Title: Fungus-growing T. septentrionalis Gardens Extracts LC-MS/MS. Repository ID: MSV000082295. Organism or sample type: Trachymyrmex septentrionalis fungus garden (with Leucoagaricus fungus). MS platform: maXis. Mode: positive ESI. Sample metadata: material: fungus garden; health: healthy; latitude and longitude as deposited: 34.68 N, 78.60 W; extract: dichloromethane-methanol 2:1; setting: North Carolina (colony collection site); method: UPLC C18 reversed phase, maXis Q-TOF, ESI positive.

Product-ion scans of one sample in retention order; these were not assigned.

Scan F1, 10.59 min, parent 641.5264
• 641.525 → 999
• 639.434 → 166
• 523.479 → 75
• 603.450 → 73
• 329.251 → 69
• 158.973 → 61
• 213.011 → 59
• 348.065 → 58
• 639.477 → 56
• 598.261 → 55
• 284.298 → 54
• 313.274 → 48
• 639.530 → 48
• 624.517 → 47
• 310.322 → 46
• 485.360 → 46
• 282.262 → 45
• 512.499 → 45
• 519.204 → 45
• 133.965 → 43
• 581.484 → 43
• 365.314 → 41
• 238.964 → 40
• 209.087 → 39
• 495.116 → 39
• 603.396 → 38
• 627.536 → 37
• 350.011 → 36

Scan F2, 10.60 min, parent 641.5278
• 641.528 → 999
• 639.459 → 110
• 449.279 → 58
• 638.546 → 57
• 603.465 → 56
• 369.051 → 50
• 213.115 → 50
• 617.923 → 47
• 504.464 → 45
• 334.091 → 43
• 421.191 → 42
• 268.996 → 41
• 235.203 → 40
• 639.620 → 40
• 550.265 → 40
• 463.255 → 38
• 359.095 → 37
• 354.007 → 35
• 383.286 → 34
• 313.273 → 34
• 515.251 → 34
• 386.233 → 33
• 408.300 → 32
• 445.258 → 30
• 559.525 → 30
• 496.426 → 29
• 639.672 → 27
• 431.077 → 27

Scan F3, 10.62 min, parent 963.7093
• 963.714 → 999
• 844.089 → 56
• 850.408 → 56
• 571.280 → 52
• 924.995 → 44
• 906.901 → 40
• 962.111 → 40
• 649.000 → 39
• 960.681 → 38
• 466.329 → 38
• 959.790 → 38
• 309.288 → 37
• 741.493 → 35
• 899.468 → 34
• 961.708 → 34
• 961.265 → 31
• 331.257 → 30
• 913.975 → 29
• 931.115 → 28
• 502.990 → 27
• 439.123 → 20
• 961.119 → 17

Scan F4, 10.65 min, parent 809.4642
• 809.461 → 999
• 301.024 → 67
• 195.000 → 65
• 479.281 → 65
• 807.471 → 64
• 168.999 → 62
• 767.592 → 57
• 117.963 → 53
• 741.566 → 53
• 539.257 → 52
• 319.220 → 50
• 167.986 → 48
• 249.800 → 46
• 669.577 → 45
• 603.423 → 44
• 807.416 → 44
• 129.052 → 43
• 412.175 → 43
• 469.142 → 43
• 369.225 → 42
• 671.424 → 41
• 399.303 → 40
• 656.517 → 40
• 806.596 → 39
• 226.949 → 37
• 671.361 → 37
• 682.007 → 36
• 383.266 → 36

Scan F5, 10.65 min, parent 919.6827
• 919.679 → 999
• 917.572 → 58
• 283.234 → 48
• 232.102 → 45
• 613.046 → 45
• 860.632 → 45
• 295.197 → 43
• 430.286 → 40
• 313.209 → 39
• 582.375 → 39
• 771.032 → 37
• 211.057 → 36
• 167.071 → 35
• 423.221 → 35
• 793.680 → 34
• 487.339 → 33
• 438.193 → 32
• 504.228 → 30
• 917.639 → 30
• 441.246 → 30
• 309.278 → 29
• 847.636 → 28
• 231.097 → 27
• 293.108 → 27
• 407.181 → 27
• 634.387 → 26
• 309.082 → 25
• 916.654 → 24

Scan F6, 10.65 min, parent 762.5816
• 762.577 → 999
• 324.145 → 129
• 606.464 → 118
• 758.586 → 107
• 651.474 → 105
• 157.128 → 102
• 548.307 → 100
• 137.030 → 92
• 604.456 → 81
• 760.644 → 81
• 121.098 → 78
• 759.604 → 76
• 153.128 → 75
• 276.192 → 75
• 623.368 → 71
• 758.849 → 71
• 394.286 → 70
• 245.195 → 69
• 408.230 → 68
• 517.005 → 68
• 278.113 → 67
• 607.458 → 65
• 650.460 → 64
• 759.664 → 64
• 141.102 → 64
• 237.145 → 64
• 623.406 → 63
• 464.273 → 60

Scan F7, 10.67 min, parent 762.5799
• 762.581 → 999
• 650.457 → 263
• 606.479 → 195
• 759.173 → 166
• 758.831 → 136
• 392.275 → 131
• 494.363 → 131
• 760.476 → 119
• 494.342 → 117
• 435.284 → 102
• 717.548 → 101
• 305.168 → 100
• 147.013 → 94
• 323.151 → 93
• 263.207 → 90
• 607.478 → 90
• 727.967 → 90
• 362.193 → 89
• 744.573 → 88
• 101.070 → 87
• 418.314 → 87
• 744.468 → 87
• 454.329 → 85
• 556.324 → 84
• 579.350 → 84
• 449.346 → 83
• 654.956 → 83
• 184.965 → 82

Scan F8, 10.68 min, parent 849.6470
• 849.644 → 999
• 594.904 → 33
• 356.060 → 32
• 346.094 → 30
• 706.782 → 28
• 847.675 → 27
• 249.258 → 27
• 683.444 → 26
• 561.469 → 26
• 676.494 → 24
• 813.571 → 23
• 846.577 → 23
• 271.057 → 23
• 683.402 → 22
• 264.022 → 22
• 684.435 → 22
• 723.842 → 22
• 311.136 → 21
• 295.112 → 20
• 418.716 → 20
• 535.205 → 19
• 557.277 → 19
• 234.028 → 18
• 687.535 → 17
• 722.371 → 17
• 724.943 → 17
• 565.370 → 17
• 837.748 → 17

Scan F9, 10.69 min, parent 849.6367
• 849.636 → 999
• 685.410 → 32
• 847.880 → 25
• 342.162 → 24
• 143.079 → 22
• 284.267 → 21
• 300.949 → 21
• 846.606 → 20
• 197.086 → 20
• 445.278 → 19
• 537.372 → 19
• 847.029 → 18
• 431.221 → 18
• 199.959 → 15
• 684.447 → 15
• 846.551 → 14
• 745.413 → 13
• 787.478 → 13
• 847.623 → 13
• 377.195 → 13
• 258.107 → 12
• 740.429 → 11
• 107.089 → 11
• 558.328 → 11
• 710.441 → 10
• 557.272 → 10
• 774.350 → 10
• 479.814 → 9

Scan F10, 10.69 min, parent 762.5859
• 762.584 → 999
• 115.965 → 231
• 650.478 → 210
• 650.443 → 156
• 352.143 → 154
• 332.277 → 153
• 403.248 → 143
• 324.138 → 142
• 336.219 → 140
• 728.050 → 138
• 758.850 → 138
• 242.284 → 129
• 494.345 → 128
• 759.201 → 128
• 761.055 → 122
• 489.309 → 121
• 759.454 → 121
• 334.201 → 120
• 539.347 → 117
• 539.293 → 114
• 606.480 → 113
• 439.210 → 104
• 530.208 → 104
• 216.139 → 103
• 322.221 → 103
• 651.428 → 103
• 760.614 → 103
• 606.355 → 101

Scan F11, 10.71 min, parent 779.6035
• 779.604 → 999
• 733.529 → 306
• 777.757 → 183
• 777.532 → 180
• 95.087 → 159
• 173.135 → 159
• 131.087 → 129
• 699.395 → 129
• 261.178 → 124
• 710.486 → 124
• 530.373 → 120
• 711.139 → 118
• 332.296 → 114
• 777.484 → 114
• 159.093 → 111
• 189.082 → 111
• 336.139 → 108
• 372.222 → 108
• 173.087 → 105
• 581.548 → 105
• 336.108 → 102
• 623.448 → 102
• 445.351 → 100
• 255.163 → 96
• 627.004 → 96
• 209.074 → 90
• 479.024 → 88
• 646.472 → 88

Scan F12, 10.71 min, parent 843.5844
• 843.578 → 999
• 822.241 → 191
• 369.162 → 161
• 837.013 → 145
• 117.093 → 142
• 281.252 → 142
• 777.666 → 126
• 283.269 → 124
• 179.140 → 118
• 297.134 → 115
• 249.089 → 112
• 551.387 → 108
• 841.438 → 108
• 644.887 → 106
• 496.428 → 103
• 233.188 → 99
• 307.274 → 98
• 216.929 → 96
• 659.030 → 93
• 781.928 → 93
• 800.476 → 93
• 841.195 → 93
• 822.547 → 89
• 587.385 → 76
• 643.542 → 70
• 813.562 → 70
• 650.888 → 69
• 775.564 → 69

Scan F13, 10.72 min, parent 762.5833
• 762.574 → 999
• 494.345 → 161
• 650.451 → 161
• 280.162 → 156
• 164.021 → 153
• 650.478 → 141
• 539.332 → 132
• 605.471 → 111
• 735.175 → 108
• 759.577 → 107
• 606.464 → 106
• 758.167 → 106
• 372.237 → 102
• 336.206 → 100
• 318.216 → 99
• 759.179 → 96
• 742.498 → 92
• 651.456 → 89
• 135.116 → 88
• 548.391 → 86
• 651.487 → 83
• 633.242 → 81
• 328.183 → 76
• 604.441 → 76
• 101.074 → 75
• 134.056 → 75
• 358.260 → 74
• 449.336 → 74

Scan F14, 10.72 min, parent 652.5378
• 271.112 → 999
• 215.047 → 851
• 272.108 → 218
• 411.267 → 171
• 111.050 → 126
• 216.054 → 126
• 108.014 → 121
• 650.640 → 117
• 610.015 → 112
• 289.110 → 111
• 202.072 → 93
• 551.430 → 92
• 177.061 → 91
• 342.168 → 89
• 125.131 → 88
• 239.236 → 88
• 583.240 → 85
• 650.341 → 85
• 273.897 → 83
• 327.187 → 82
• 588.038 → 82
• 250.215 → 79
• 287.119 → 79
• 397.159 → 79
• 587.508 → 78
• 649.154 → 78
• 649.518 → 75
• 502.173 → 74

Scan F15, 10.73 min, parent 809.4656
• 809.468 → 999
• 806.629 → 57
• 805.625 → 28
• 807.672 → 24
• 301.294 → 19
• 175.203 → 19
• 169.999 → 18
• 765.369 → 18
• 184.073 → 18
• 479.280 → 18
• 807.013 → 17
• 807.592 → 17
• 243.045 → 16
• 343.052 → 15
• 353.230 → 14
• 251.158 → 14
• 804.904 → 14
• 578.023 → 14
• 641.519 → 13
• 486.187 → 13
• 331.141 → 13
• 664.955 → 13
• 788.528 → 13
• 477.103 → 13
• 512.195 → 13
• 673.420 → 13
• 739.544 → 13
• 192.146 → 12

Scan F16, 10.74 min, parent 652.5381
• 271.110 → 999
• 215.048 → 647
• 272.110 → 278
• 289.123 → 220
• 355.206 → 140
• 189.167 → 98
• 409.201 → 95
• 243.079 → 91
• 399.320 → 89
• 215.020 → 88
• 405.058 → 86
• 269.130 → 85
• 327.173 → 85
• 177.119 → 83
• 411.267 → 79
• 525.305 → 79
• 157.119 → 72
• 379.188 → 71
• 531.215 → 71
• 271.066 → 68
• 407.256 → 67
• 240.082 → 66
• 650.257 → 66
• 391.296 → 65
• 515.169 → 63
• 635.024 → 63
• 216.208 → 61
• 297.215 → 58

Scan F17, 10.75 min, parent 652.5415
• 271.112 → 999
• 215.046 → 697
• 411.266 → 105
• 327.172 → 100
• 383.245 → 97
• 216.052 → 93
• 553.322 → 84
• 538.384 → 83
• 607.507 → 81
• 272.112 → 79
• 220.994 → 78
• 412.262 → 77
• 285.191 → 75
• 397.200 → 74
• 557.223 → 74
• 199.068 → 73
• 427.333 → 69
• 141.177 → 68
• 372.970 → 63
• 289.115 → 61
• 370.942 → 60
• 616.166 → 59
• 165.015 → 59
• 636.419 → 58
• 539.432 → 57
• 605.272 → 56
• 217.058 → 55
• 523.284 → 55

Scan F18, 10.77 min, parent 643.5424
• 643.537 → 999
• 231.075 → 209
• 329.235 → 204
• 575.310 → 194
• 540.842 → 160
• 115.961 → 155
• 210.962 → 147
• 640.918 → 142
• 640.407 → 134
• 202.030 → 129
• 384.372 → 127
• 343.131 → 118
• 641.459 → 104
• 641.922 → 103
• 320.242 → 101
• 488.155 → 100
• 282.026 → 93
• 476.217 → 91
• 163.080 → 88
• 201.014 → 87
• 576.532 → 78
• 641.569 → 70
• 537.027 → 65
• 641.364 → 65
• 507.938 → 62
• 506.460 → 44

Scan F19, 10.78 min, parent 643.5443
• 643.544 → 999
• 640.899 → 140
• 641.518 → 116
• 641.468 → 93
• 329.253 → 85
• 362.333 → 83
• 305.988 → 78
• 201.039 → 77
• 641.574 → 72
• 280.071 → 69
• 188.139 → 68
• 175.147 → 66
• 232.214 → 64
• 241.145 → 64
• 205.175 → 62
• 129.102 → 61
• 640.388 → 58
• 330.171 → 57
• 596.497 → 56
• 593.190 → 55
• 503.418 → 54
• 233.176 → 53
• 351.151 → 52
• 436.289 → 50
• 361.113 → 49
• 358.194 → 47
• 371.219 → 45
• 585.514 → 43

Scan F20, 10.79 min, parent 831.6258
• 831.630 → 999
• 683.422 → 99
• 787.482 → 73
• 788.487 → 54
• 709.426 → 45
• 285.095 → 39
• 557.275 → 30
• 684.427 → 22
• 722.497 → 22
• 267.086 → 21
• 828.575 → 21
• 829.611 → 20
• 829.677 → 19
• 580.373 → 18
• 359.025 → 17
• 558.285 → 17
• 698.974 → 17
• 789.511 → 16
• 203.062 → 15
• 749.962 → 15
• 771.578 → 15
• 829.497 → 15
• 221.080 → 15
• 787.402 → 15
• 773.576 → 14
• 828.641 → 14
• 579.343 → 14
• 463.299 → 14

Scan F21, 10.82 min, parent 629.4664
• 629.470 → 999
• 489.311 → 273
• 293.085 → 201
• 561.290 → 191
• 433.255 → 161
• 195.109 → 146
• 489.360 → 146
• 606.153 → 121
• 549.936 → 111
• 454.233 → 109
• 157.102 → 101
• 349.219 → 101
• 627.569 → 97
• 173.182 → 94
• 279.088 → 94
• 462.386 → 84
• 349.152 → 83
• 536.953 → 81
• 383.302 → 79
• 266.998 → 77
• 627.420 → 77
• 299.063 → 74
• 362.239 → 74
• 539.342 → 74
• 612.542 → 73
• 476.270 → 71
• 301.073 → 70
• 563.499 → 69

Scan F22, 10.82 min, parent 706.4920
• 706.481 → 999
• 663.454 → 279
• 163.106 → 115
• 664.466 → 110
• 101.071 → 108
• 703.463 → 106
• 129.920 → 100
• 703.705 → 100
• 704.481 → 97
• 648.421 → 96
• 207.163 → 92
• 350.149 → 92
• 413.004 → 83
• 361.232 → 82
• 476.169 → 79
• 344.106 → 78
• 659.388 → 78
• 676.505 → 77
• 313.141 → 75
• 181.946 → 73
• 255.214 → 70
• 703.423 → 68
• 622.326 → 66
• 241.107 → 64
• 407.045 → 64
• 551.337 → 64
• 584.291 → 64
• 565.364 → 63

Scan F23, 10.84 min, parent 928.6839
• 928.674 → 999
• 264.981 → 270
• 926.664 → 270
• 306.169 → 255
• 856.622 → 223
• 757.525 → 210
• 158.965 → 198
• 115.957 → 190
• 816.573 → 182
• 925.898 → 180
• 648.951 → 170
• 323.108 → 165
• 349.153 → 161
• 181.045 → 153
• 605.423 → 143
• 625.769 → 143
• 860.601 → 143
• 874.038 → 143
• 128.088 → 141
• 869.678 → 141
• 523.337 → 137
• 381.170 → 131
• 584.101 → 131
• 641.208 → 131
• 772.479 → 131
• 794.317 → 131
• 427.166 → 129
• 589.511 → 129

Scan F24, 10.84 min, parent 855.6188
• 855.625 → 999
• 355.205 → 172
• 812.596 → 167
• 138.949 → 152
• 285.099 → 151
• 115.081 → 139
• 317.232 → 125
• 656.295 → 123
• 266.073 → 118
• 110.104 → 117
• 284.026 → 117
• 851.556 → 117
• 600.963 → 110
• 638.497 → 110
• 215.090 → 105
• 401.198 → 105
• 225.061 → 100
• 852.647 → 100
• 628.532 → 99
• 763.164 → 99
• 852.963 → 99
• 190.131 → 96
• 811.606 → 92
• 209.019 → 91
• 538.301 → 91
• 832.851 → 91
• 387.223 → 89
• 850.927 → 89

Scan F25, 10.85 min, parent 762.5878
• 762.593 → 999
• 650.466 → 125
• 758.858 → 86
• 184.078 → 53
• 651.465 → 52
• 538.357 → 45
• 760.568 → 43
• 184.897 → 41
• 494.356 → 41
• 163.152 → 41
• 362.190 → 41
• 142.941 → 35
• 175.034 → 35
• 758.743 → 34
• 758.532 → 34
• 759.533 → 33
• 262.141 → 32
• 492.343 → 31
• 595.410 → 30
• 390.193 → 30
• 135.081 → 29
• 349.137 → 29
• 581.297 → 29
• 280.164 → 29
• 306.127 → 28
• 426.215 → 28
• 237.194 → 27
• 289.018 → 27

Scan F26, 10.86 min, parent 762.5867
• 762.587 → 999
• 650.463 → 187
• 538.335 → 120
• 651.455 → 90
• 759.529 → 79
• 758.535 → 66
• 271.098 → 64
• 482.268 → 62
• 242.135 → 54
• 250.147 → 54
• 101.087 → 53
• 201.093 → 53
• 186.139 → 52
• 253.080 → 52
• 408.207 → 50
• 619.447 → 46
• 484.288 → 42
• 549.402 → 42
• 706.128 → 41
• 265.124 → 41
• 492.346 → 40
• 140.055 → 38
• 548.387 → 38
• 758.639 → 38
• 306.137 → 37
• 352.135 → 37
• 184.103 → 36
• 702.547 → 36

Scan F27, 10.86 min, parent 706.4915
• 706.482 → 999
• 664.469 → 150
• 219.170 → 131
• 635.554 → 122
• 552.338 → 119
• 664.251 → 109
• 238.100 → 107
• 301.155 → 106
• 301.062 → 105
• 584.393 → 103
• 207.118 → 98
• 287.033 → 97
• 202.063 → 95
• 192.169 → 94
• 329.207 → 91
• 551.349 → 86
• 423.264 → 84
• 477.262 → 82
• 579.445 → 81
• 642.115 → 81
• 537.302 → 74
• 663.440 → 73
• 448.311 → 70
• 431.017 → 69
• 541.510 → 69
• 704.475 → 69
• 306.190 → 68
• 703.302 → 68

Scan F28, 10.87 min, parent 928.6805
• 928.679 → 999
• 868.659 → 532
• 926.657 → 510
• 856.632 → 226
• 288.143 → 218
• 521.147 → 179
• 753.531 → 164
• 170.970 → 158
• 891.612 → 152
• 925.731 → 150
• 358.084 → 142
• 290.078 → 140
• 511.347 → 138
• 125.098 → 134
• 324.143 → 130
• 677.023 → 130
• 369.072 → 129
• 778.540 → 129
• 926.521 → 125
• 857.504 → 123
• 400.259 → 117
• 765.127 → 113
• 349.204 → 111
• 487.285 → 111
• 657.255 → 109
• 844.412 → 109
• 464.036 → 101
• 840.588 → 99

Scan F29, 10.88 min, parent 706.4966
• 635.514 → 999
• 663.461 → 706
• 99.083 → 559
• 703.543 → 518
• 383.141 → 467
• 411.179 → 467
• 134.976 → 449
• 168.996 → 417
• 664.462 → 413
• 703.340 → 390
• 200.900 → 376
• 359.221 → 376
• 540.269 → 376
• 477.174 → 371
• 704.507 → 362
• 175.132 → 330
• 245.090 → 330
• 637.533 → 312
• 432.037 → 303
• 541.336 → 303
• 664.566 → 303
• 495.264 → 298
• 645.966 → 293
• 704.461 → 289
• 313.153 → 284
• 417.985 → 284
• 276.208 → 280
• 451.158 → 275

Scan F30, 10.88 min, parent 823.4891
• 823.483 → 999
• 821.653 → 434
• 309.276 → 256
• 820.654 → 183
• 774.410 → 137
• 699.475 → 118
• 463.310 → 114
• 685.429 → 113
• 778.157 → 110
• 469.976 → 108
• 220.143 → 105
• 483.392 → 104
• 115.111 → 103
• 619.518 → 100
• 769.869 → 95
• 734.550 → 94
• 782.613 → 89
• 400.317 → 87
• 667.980 → 87
• 177.067 → 85
• 537.487 → 85
• 589.132 → 83
• 686.469 → 80
• 718.989 → 80
• 647.501 → 75
• 216.891 → 74
• 389.177 → 70
• 820.525 → 70
